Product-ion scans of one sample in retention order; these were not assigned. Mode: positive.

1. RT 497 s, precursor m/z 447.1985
365.1460 (6), 383.1541 (15), 401.1664 (100), 419.1747 (46)

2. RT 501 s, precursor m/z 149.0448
51.9443 (11), 65.0393 (12), 73.0473 (42), 75.0262 (24), 91.0578 (100), 93.0369 (45), 115.9699 (16), 121.0284 (38), 134.9258 (11), 149.0448 (63)

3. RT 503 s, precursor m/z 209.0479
69.9709 (4), 185.9276 (21), 203.9380 (100), 209.0466 (10)

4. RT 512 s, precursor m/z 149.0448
65.0392 (14), 73.0472 (32), 75.0266 (33), 91.0579 (100), 93.0373 (58), 107.9061 (13), 115.9702 (18), 121.0282 (36), 143.9273 (14), 149.0448 (61)

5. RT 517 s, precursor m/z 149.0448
73.0473 (47), 75.0266 (31), 79.9494 (13), 91.0579 (100), 93.0369 (58), 107.9064 (16), 115.9701 (29), 121.0285 (37), 143.9270 (12), 149.0448 (58)

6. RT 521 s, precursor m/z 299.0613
91.0574 (7), 154.1588 (6), 268.9955 (10), 283.0296 (14), 285.0281 (23), 299.0614 (100)

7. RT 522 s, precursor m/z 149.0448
73.0472 (47), 75.0267 (30), 91.0578 (100), 93.0372 (51), 115.9701 (22), 116.9657 (11), 121.0285 (38), 121.0389 (12), 143.9266 (14), 149.0444 (48)

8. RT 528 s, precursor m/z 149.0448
73.0472 (60), 75.0266 (32), 91.0578 (100), 93.0374 (49), 97.1038 (9), 107.9065 (14), 115.9703 (23), 121.0286 (30), 138.9861 (19), 149.0451 (60)

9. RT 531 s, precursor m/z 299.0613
73.0470 (9), 146.1793 (6), 162.8566 (6), 220.8282 (7), 220.8591 (10), 268.9952 (10), 276.9002 (6), 283.0289 (16), 285.0289 (28), 299.0615 (100)

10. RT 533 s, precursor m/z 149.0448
73.0473 (52), 75.0265 (31), 91.0579 (100), 93.0370 (57), 107.9064 (14), 115.9704 (21), 121.0285 (28), 138.9859 (15), 143.9276 (12), 149.0446 (59)

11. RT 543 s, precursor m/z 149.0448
65.0390 (14), 73.0474 (48), 75.0268 (32), 91.0578 (100), 93.0371 (46), 115.9700 (17), 116.9663 (14), 121.0285 (29), 133.0143 (12), 149.0451 (75)

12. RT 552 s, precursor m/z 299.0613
66.0216 (3), 91.0573 (9), 168.1893 (3), 183.8366 (3), 222.7727 (8), 268.9950 (10), 281.0489 (5), 283.0278 (16), 285.0273 (24), 299.0612 (100)

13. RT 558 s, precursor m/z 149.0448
65.0391 (13), 73.0473 (44), 75.0264 (33), 91.0579 (100), 93.0370 (56), 115.9701 (19), 116.9660 (15), 121.0285 (31), 121.0647 (11), 149.0450 (58)

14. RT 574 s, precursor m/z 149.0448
73.0474 (45), 75.0266 (31), 91.0577 (100), 93.0371 (64), 107.9063 (11), 115.9704 (19), 116.9661 (11), 121.0285 (18), 133.0153 (11), 149.0451 (63)

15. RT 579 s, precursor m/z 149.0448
73.0475 (48), 75.0265 (39), 91.0579 (100), 93.0372 (50), 93.0706 (11), 115.9700 (14), 116.9664 (16), 121.0285 (30), 121.0657 (12), 149.0452 (65)

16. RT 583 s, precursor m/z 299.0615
73.0473 (8), 91.0575 (10), 199.7779 (3), 219.0562 (20), 268.9951 (8), 281.0504 (6), 283.0306 (15), 285.0281 (27), 299.0612 (100)

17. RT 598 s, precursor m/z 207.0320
73.0473 (66), 91.0572 (85), 93.9262 (59), 120.1514 (55), 127.0653 (75), 192.9811 (63), 207.0319 (100)

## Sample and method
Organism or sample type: Streptomyces sp.
Acquired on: Q Exactive HF
Title: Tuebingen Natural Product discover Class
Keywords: Natural compounds, Streptomyces
